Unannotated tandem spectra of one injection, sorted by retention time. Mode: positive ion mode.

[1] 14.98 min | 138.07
82.025 9
83.081 5
94.962 6
95.945 100
96.861 40
110.001 40
111.058 6
119.927 28
121.022 5
122.156 5

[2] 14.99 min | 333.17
205.046 6
255.196 3
269.091 7
271.050 4
273.040 6
287.027 17
297.144 16
305.260 4
315.047 100
315.799 6

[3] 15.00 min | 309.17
221.007 4
245.118 4
249.061 6
263.103 19
264.965 5
273.073 11
281.075 8
290.241 8
291.130 100
292.128 6

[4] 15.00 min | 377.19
299.149 5
313.134 10
331.134 18
332.232 6
333.137 6
341.101 16
349.206 4
358.166 8
359.048 100
359.995 11

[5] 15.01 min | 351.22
273.172 4
277.109 4
287.105 3
305.088 14
306.039 5
307.035 6
315.108 11
319.065 4
333.061 100
333.993 10

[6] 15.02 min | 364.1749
133.082 10
161.053 24
168.010 36
179.080 100
186.132 17
319.163 10
328.071 6
345.122 27
346.185 41
347.056 28

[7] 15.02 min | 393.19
329.118 5
331.112 6
333.162 4
347.125 18
348.016 6
357.118 18
358.201 7
361.091 7
375.036 100
376.155 5

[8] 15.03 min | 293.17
219.137 28
220.179 19
229.111 5
233.141 9
247.035 19
251.017 6
257.062 12
265.031 10
275.083 100
275.966 5

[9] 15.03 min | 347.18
249.143 4
283.107 6
287.102 6
301.092 18
302.201 4
303.084 5
311.195 14
319.041 8
329.107 100
330.069 5

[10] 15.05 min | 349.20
271.206 5
285.052 6
289.130 8
303.144 16
304.173 4
304.974 4
313.124 14
321.082 5
330.384 8
331.093 100

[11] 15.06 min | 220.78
161.036 7
175.146 11
176.987 7
177.998 8
178.959 18
192.070 10
193.177 6
202.056 28
203.040 100
204.193 9

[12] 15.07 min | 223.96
163.007 16
163.900 11
165.071 90
177.085 29
178.125 11
179.109 15
183.014 19
195.126 17
204.992 100
206.001 63

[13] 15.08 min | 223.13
159.099 5
163.118 20
165.034 43
167.016 7
177.000 35
179.150 6
181.126 16
195.070 13
204.983 100
206.108 6

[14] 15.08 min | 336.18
272.049 6
276.186 8
290.107 11
291.092 12
300.092 61
301.141 6
308.205 6
317.052 6
318.095 100
318.971 38

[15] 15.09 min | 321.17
235.054 4
257.208 8
259.050 5
261.008 9
263.199 4
275.152 18
285.144 21
289.173 5
293.223 5
303.056 100

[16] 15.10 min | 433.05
243.130 22
244.173 15
369.165 10
370.993 92
373.267 8
387.114 15
388.090 8
397.118 32
414.181 25
415.115 100

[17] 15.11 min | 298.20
139.060 19
142.040 15
159.967 6
238.159 15
252.142 57
253.069 13
266.070 10
270.182 100
280.058 57
281.072 34

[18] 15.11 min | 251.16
173.123 4
177.043 6
191.213 6
192.940 5
205.087 17
209.087 9
215.208 13
223.014 9
233.026 100
234.038 8

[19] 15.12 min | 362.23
281.112 11
298.101 10
316.142 11
317.231 24
319.232 12
326.174 26
330.079 9
334.357 8
344.127 100
344.996 39

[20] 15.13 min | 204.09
125.917 54
137.882 9
144.056 5
158.097 4
160.123 4
162.065 9
167.962 30
175.941 9
185.956 100
186.885 5

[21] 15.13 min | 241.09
179.005 39
180.946 3
181.903 3
182.914 3
194.972 9
199.041 4
205.078 7
213.099 5
223.050 100
224.021 4

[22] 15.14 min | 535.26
473.199 8
481.206 9
489.210 14
490.173 8
491.207 14
499.200 18
516.201 16
517.066 100
518.110 12
535.263 23

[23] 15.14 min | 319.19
247.176 4
255.137 8
257.259 4
259.125 8
273.105 17
275.236 5
283.057 15
291.144 8
301.058 100
302.052 5

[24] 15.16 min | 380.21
251.915 5
316.102 5
317.159 18
320.199 7
335.065 33
344.204 11
345.208 14
348.126 14
362.067 100
363.068 71

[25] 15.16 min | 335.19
235.069 24
271.136 5
275.169 4
289.082 14
291.137 5
299.112 13
303.174 4
307.064 5
317.080 100
318.174 5

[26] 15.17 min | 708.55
564.964 7
646.355 9
663.173 7
664.193 13
672.097 24
673.051 20
676.300 9
690.228 100
691.196 51
695.009 6

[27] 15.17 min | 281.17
217.175 6
221.112 10
224.974 5
235.061 16
237.119 6
239.071 5
244.987 14
252.822 5
263.056 100
264.107 4

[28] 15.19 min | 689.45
591.048 10
627.992 6
645.233 14
646.019 8
652.974 20
653.571 9
671.074 100
671.950 38
672.789 7
679.678 6

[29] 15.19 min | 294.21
219.155 11
248.133 22
249.113 12
250.089 13
252.088 11
258.040 17
262.220 10
266.198 12
276.120 100
277.180 44

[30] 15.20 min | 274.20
214.170 100
215.185 3
228.057 10
229.070 4
230.121 3
232.050 3
238.188 3
239.087 3
246.095 4
256.054 33

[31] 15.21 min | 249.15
161.005 3
175.145 4
185.221 3
189.023 7
203.029 16
206.985 5
213.161 5
220.974 3
231.083 100
232.171 3

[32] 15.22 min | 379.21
283.240 5
301.121 5
319.097 10
333.201 12
334.059 6
335.047 5
343.058 24
347.004 8
361.043 100
361.935 6

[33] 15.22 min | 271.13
209.084 6
210.974 13
225.061 20
227.098 10
229.044 11
235.087 13
243.142 12
253.050 100
253.934 7
271.129 13

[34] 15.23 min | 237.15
153.038 13
159.019 13
173.107 8
177.088 15
181.140 7
190.995 26
193.110 7
195.009 18
209.084 10
219.030 100

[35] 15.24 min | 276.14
215.931 9
216.817 7
220.183 7
230.008 25
231.147 7
232.000 15
234.195 12
248.158 20
258.079 100
258.991 13

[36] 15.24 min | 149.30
66.896 16
68.030 8
92.954 38
103.030 5
105.108 37
107.123 64
121.031 100
121.961 14
128.961 8
131.133 91

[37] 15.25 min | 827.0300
562.799 14
733.009 12
737.117 11
746.319 9
782.384 20
783.079 10
791.552 23
808.241 23
809.040 100
817.224 13

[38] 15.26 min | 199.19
82.953 7
98.086 6
153.068 12
157.013 17
157.800 14
163.028 10
166.982 7
170.978 14
181.021 100
182.149 9

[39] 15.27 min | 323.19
245.189 4
259.169 8
261.063 4
263.162 11
277.164 13
279.222 4
287.067 16
291.200 7
305.070 100
306.097 5

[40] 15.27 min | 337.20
207.029 5
235.070 22
276.949 4
291.034 12
293.037 6
301.156 16
305.076 10
309.013 8
319.092 100
320.127 5

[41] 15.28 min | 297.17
191.114 8
199.050 4
209.061 11
233.126 4
237.099 9
251.084 23
253.043 6
261.164 11
278.999 100
280.195 6

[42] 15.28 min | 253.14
179.086 4
193.008 5
197.093 6
207.006 12
211.056 5
217.032 7
220.911 5
225.143 12
235.047 100
235.745 7

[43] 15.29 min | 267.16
124.999 6
140.112 5
203.083 6
207.006 7
211.137 4
221.084 15
231.059 14
239.124 6
249.034 100
250.057 7

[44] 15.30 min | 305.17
207.073 5
241.170 4
243.129 5
245.112 6
247.162 4
259.257 14
261.147 7
269.157 18
277.076 7
287.101 100

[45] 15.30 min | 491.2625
431.169 5
437.173 7
444.985 11
447.030 7
454.668 6
455.337 21
456.081 5
472.510 4
473.157 100
474.246 12

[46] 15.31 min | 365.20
287.058 3
291.252 2
301.083 6
305.026 7
319.042 18
320.119 4
329.145 14
346.050 4
347.064 100
348.031 10

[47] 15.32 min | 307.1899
150.982 7
207.078 12
242.998 6
249.069 6
250.989 7
260.977 16
263.150 6
271.116 14
289.095 100
290.100 6

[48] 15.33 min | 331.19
242.997 4
257.027 6
269.156 6
271.275 7
285.077 20
287.109 8
295.163 13
303.093 6
313.094 100
314.104 4

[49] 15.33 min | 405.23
327.131 4
341.153 8
351.267 4
359.167 11
361.182 6
369.124 13
373.269 6
377.266 4
387.125 100
388.072 7

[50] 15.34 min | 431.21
303.215 8
351.216 12
373.248 10
384.958 19
385.924 8
387.262 11
395.056 18
412.168 7
413.063 100
413.985 12

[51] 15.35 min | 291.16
227.033 5
230.985 14
235.072 5
245.139 17
247.178 6
249.240 5
255.049 12
263.098 14
273.047 100
274.098 5

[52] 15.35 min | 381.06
217.012 2
235.025 10
335.091 10
336.178 5
337.348 3
345.064 10
353.000 2
362.063 6
362.968 100
364.146 5

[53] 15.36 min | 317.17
231.151 6
233.151 6
243.127 45
249.125 17
257.188 10
270.995 19
273.057 15
281.236 11
289.158 9
299.107 100

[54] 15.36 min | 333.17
259.160 4
269.105 9
271.216 5
287.098 16
297.043 13
301.159 4
305.181 5
315.110 100
316.077 4
333.170 11

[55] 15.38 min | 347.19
273.226 4
283.264 7
287.204 4
293.071 3
301.137 14
303.221 3
310.993 19
328.219 8
329.086 100
330.094 4

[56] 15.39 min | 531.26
403.098 8
466.953 8
485.060 14
487.233 11
495.204 17
499.172 5
512.188 10
513.072 100
514.266 11
522.855 5

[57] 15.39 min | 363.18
299.058 5
301.122 4
317.108 13
318.071 4
319.157 5
326.078 6
327.242 13
344.185 53
345.187 100
346.077 7

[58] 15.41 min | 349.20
275.030 4
285.159 8
289.203 7
303.125 16
304.223 5
313.082 15
320.997 7
330.309 4
331.154 100
332.094 5

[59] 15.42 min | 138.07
94.934 4
95.934 100
97.010 54
109.999 4
119.839 47
121.087 29

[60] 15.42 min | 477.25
349.129 6
415.043 6
417.153 11
423.159 6
431.097 19
433.098 9
441.167 27
458.287 21
459.171 100
460.074 16

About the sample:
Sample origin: Ircinia campana
Mass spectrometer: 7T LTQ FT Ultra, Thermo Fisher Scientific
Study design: Dissolved organic matter in reef seawater was profiled to test how sponge metabolism changes its composition. Seawater entering (inhalant) and exiting (exhalent) two Caribbean sponge species was compared with off reef seawater.
Treatment: inhalant reef water
Setting: near-shore hard bottom reef
Material: seawater dissolved organic matter extract
Method: reverse phase LC, positive ESI, FT-ICR
Data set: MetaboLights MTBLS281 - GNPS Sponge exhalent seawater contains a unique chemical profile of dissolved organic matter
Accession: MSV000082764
